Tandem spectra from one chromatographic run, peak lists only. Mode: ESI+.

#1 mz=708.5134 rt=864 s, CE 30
82.9731, int 22;
103.9342, int 18;
109.8614, int 18;
114.0868, int 18;
137.8475, int 19;
161.9745, int 18;
214.2671, int 28;
238.8020, int 23;
299.9246, int 22;
439.0317, int 20;
439.2029, int 23;
495.2668, int 100;
545.3654, int 19;
551.3267, int 72;
573.1435, int 25;
631.0240, int 21;
674.9995, int 20

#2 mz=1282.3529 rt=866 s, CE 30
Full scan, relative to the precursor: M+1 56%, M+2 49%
91.0576, int 33;
149.0447, int 28;
167.0552, int 45;
225.0428, int 32;
239.0942, int 23;
285.0089, int 93;
286.0085, int 23;
287.0071, int 16;
299.0610, int 100;
300.0610, int 23;
301.0592, int 14;
341.0170, int 13;
355.0688, int 93;
356.0694, int 32;
357.0674, int 23;
359.0276, int 94;
360.0276, int 32;
361.0245, int 28

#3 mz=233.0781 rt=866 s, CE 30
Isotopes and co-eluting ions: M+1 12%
52.9223, int 18;
52.9342, int 15;
52.9758, int 15;
117.9891, int 18;
233.0777, int 100

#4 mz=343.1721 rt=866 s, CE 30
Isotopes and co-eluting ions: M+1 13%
64.9740, int 13;
95.9310, int 13;
96.0546, int 14;
105.0338, int 58;
160.9820, int 13;
163.0750, int 100;
177.1143, int 14;
223.0574, int 13;
241.0680, int 42;
259.0784, int 13;
283.1149, int 38;
301.1254, int 37;
343.1715, int 93

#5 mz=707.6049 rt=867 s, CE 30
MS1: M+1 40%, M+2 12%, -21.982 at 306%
64.9980, int 1;
90.0969, int 1;
121.0350, int 1;
121.8662, int 1;
136.8843, int 1;
201.8703, int 1;
575.9608, int 1;
586.5997, int 1;
603.7485, int 2;
707.6041, int 100

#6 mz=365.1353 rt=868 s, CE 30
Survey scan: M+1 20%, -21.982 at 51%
106.0092, int 18;
161.9568, int 15;
168.2078, int 17;
182.9357, int 16;
211.1073, int 100;
211.1203, int 80;
365.1353, int 87

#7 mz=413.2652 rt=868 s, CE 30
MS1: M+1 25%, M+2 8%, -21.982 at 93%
117.0811, int 9;
161.9523, int 9;
209.9903, int 29;
209.9981, int 55;
210.0109, int 100;
222.9817, int 9;
282.8738, int 12;
317.1349, int 9;
330.9051, int 10

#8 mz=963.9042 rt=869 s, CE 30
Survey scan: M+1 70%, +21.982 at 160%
100.1122, int 40;
211.1502, int 7;
211.1632, int 9;
364.3563, int 26;
381.3829, int 100;
627.6160, int 3;
645.6272, int 39

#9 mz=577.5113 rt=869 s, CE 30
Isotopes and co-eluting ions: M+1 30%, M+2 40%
69.0452, int 63;
71.9045, int 10;
85.8632, int 10;
93.0370, int 16;
117.1601, int 9;
155.0487, int 9;
161.8198, int 9;
193.0248, int 10;
195.1767, int 10;
210.1078, int 12;
210.1187, int 21;
210.1299, int 71;
210.1458, int 69;
210.1574, int 11;
450.7232, int 10;
475.4011, int 10;
508.9652, int 11;
577.5111, int 100

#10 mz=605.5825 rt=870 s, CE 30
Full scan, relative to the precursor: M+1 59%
69.0453, int 100;
71.0861, int 39;
75.0265, int 37;
81.0703, int 31;
95.0858, int 69;
129.9400, int 30;
299.2567, int 86;
303.1923, int 36;
346.3317, int 85;
449.9122, int 33;
603.6982, int 34

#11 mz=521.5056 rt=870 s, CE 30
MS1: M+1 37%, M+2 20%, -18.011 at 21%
59.8917, int 5;
69.0452, int 62;
75.0265, int 9;
93.0369, int 11;
210.1734, int 16;
210.1864, int 66;
224.2568, int 5;
305.7942, int 5;
340.1406, int 6;
521.5042, int 100

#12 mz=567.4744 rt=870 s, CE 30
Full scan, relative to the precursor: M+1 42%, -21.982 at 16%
64.9703, int 7;
69.0452, int 30;
109.8867, int 8;
114.8465, int 8;
142.0379, int 9;
210.1443, int 10;
210.1553, int 18;
210.1582, int 14;
210.1672, int 86;
210.1824, int 33;
210.1928, int 13;
210.2038, int 9;
308.6859, int 9;
359.2404, int 8;
515.0430, int 8;
546.6523, int 8;
549.4794, int 18;
567.4811, int 100

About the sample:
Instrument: Thermo Q Exactive HF-X Orbitrap
Study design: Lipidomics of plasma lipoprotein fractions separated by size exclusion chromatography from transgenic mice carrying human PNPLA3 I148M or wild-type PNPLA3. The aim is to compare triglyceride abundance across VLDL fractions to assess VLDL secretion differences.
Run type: pooled QC
Method: reversed phase C30, polarity switching
This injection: sec fraction: QC Pool; sample source: Plasma VLDL Fraction; material: Blood (plasma)
Dataset: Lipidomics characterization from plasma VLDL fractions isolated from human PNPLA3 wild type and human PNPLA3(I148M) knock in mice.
